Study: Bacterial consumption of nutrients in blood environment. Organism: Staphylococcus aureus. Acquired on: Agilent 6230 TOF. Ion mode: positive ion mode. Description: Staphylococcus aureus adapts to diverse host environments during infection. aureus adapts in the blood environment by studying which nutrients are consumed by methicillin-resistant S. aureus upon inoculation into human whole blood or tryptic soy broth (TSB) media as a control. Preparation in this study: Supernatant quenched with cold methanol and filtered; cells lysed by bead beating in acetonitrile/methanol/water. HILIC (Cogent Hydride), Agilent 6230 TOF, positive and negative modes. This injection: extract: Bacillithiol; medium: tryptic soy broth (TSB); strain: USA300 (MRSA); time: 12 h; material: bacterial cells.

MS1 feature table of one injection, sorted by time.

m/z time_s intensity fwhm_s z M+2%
97.007 133 5.6e3 12 - -
240.102 134 4.3e4 9 - -
266.117 134 1.7e4 7 - -
198.077 134 1.3e4 7 - -
587.270 134 8.5e3 7 - -
281.093 134 6.7e3 8 - -
408.306 134 6.3e3 5 - -
136.125 134 6.2e3 10 - -
722.505 134 5.7e3 73 - -
112.999 135 3.1e4 20 - -
185.089 135 2.3e4 83 - -
172.134 135 1.7e4 71 - -
377.332 135 1.0e4 68 - -
451.209 135 1.0e4 23 - -
137.034 135 8.9e3 4 - -
483.264 135 7.4e3 36 - -
167.097 135 6.4e3 29 - -
381.137 135 5.9e3 10 - -
358.226 135 5.8e3 11 - -
171.045 136 3.3e4 30 - -
107.105 136 2.8e4 52 - -
127.016 136 2.3e4 82 - -
244.142 136 1.0e4 27 - -
496.297 136 9.2e3 9 - -
471.156 136 9.0e3 9 - -
471.216 136 6.9e3 29 - -
238.098 137 2.6e4 11 - -
511.208 137 2.2e4 10 1 -
350.149 137 1.9e4 90 - -
518.261 137 1.2e4 16 - -
336.326 137 1.0e4 176 - -
377.210 137 8.9e3 15 - -
341.244 137 8.5e3 18 - -
285.105 137 7.3e3 21 - -
575.417 137 6.9e3 27 - -
270.148 137 6.4e3 25 - -
121.118 138 4.3e4 53 - -
450.286 138 2.6e4 7 - -
451.300 138 1.3e4 11 - -
340.339 138 9.8e3 9 - -
129.057 138 9.2e3 26 - -
719.356 138 7.4e3 84 - -
701.334 138 6.6e3 49 - -
166.107 138 5.9e3 24 - -
502.270 138 5.9e3 24 - -
209.171 138 5.6e3 16 - -
189.120 138 5.6e3 14 - -
175.100 139 3.7e4 53 - -
98.984 139 2.4e4 84 - -
325.117 139 1.7e4 9 - -
372.255 139 1.7e4 11 - -
537.391 139 1.1e4 22 - -
473.112 139 1.0e4 23 - -
296.152 139 9.1e3 21 - -
173.083 139 8.8e3 26 - -
497.274 139 7.5e3 56 - -
70.065 139 7.3e3 53 - -
465.366 139 6.2e3 30 - -
269.107 140 3.5e4 57 - -
279.166 140 2.7e4 81 - -
182.130 140 1.2e4 33 - -
391.291 140 8.5e3 47 - -
381.213 140 8.1e3 14 - -
279.108 140 7.1e3 5 - -
311.127 140 6.2e3 5 - -
429.178 140 5.6e3 15 - -
295.217 140 5.6e3 11 - -
327.213 140 5.5e3 12 - -
165.146 141 1.4e4 67 - -
140.105 141 1.4e4 37 - -
397.221 141 1.2e4 99 - -
259.194 141 8.0e3 28 - -
465.247 141 7.2e3 5 - -
413.222 141 6.5e3 12 - -
177.151 142 2.3e4 75 - -
144.137 142 1.9e4 96 - -
342.341 142 1.6e4 108 - -
314.311 142 1.6e4 109 - -
256.269 142 1.5e4 113 - -
340.343 142 1.1e4 99 - -
478.214 142 1.0e4 24 - -
315.128 142 9.7e3 9 - -
271.140 142 9.5e3 27 - -
690.482 142 7.8e3 6 - -
358.231 142 6.4e3 6 - -
520.416 143 1.7e4 65 - -
135.111 143 1.4e4 65 - -
726.524 143 1.2e4 57 - -
315.179 143 1.2e4 67 - -
341.251 143 8.8e3 9 - -
380.218 143 8.2e3 4 - -
230.128 143 7.7e3 25 - -
80.948 143 6.4e3 24 - -
721.497 143 6.1e3 70 - -
493.023 143 5.8e3 75 - -
258.044 143 5.7e3 5 - -
355.124 144 2.4e4 33 - -
103.090 144 1.6e4 85 - -
439.191 144 8.9e3 14 - -
196.077 144 8.5e3 4 - -
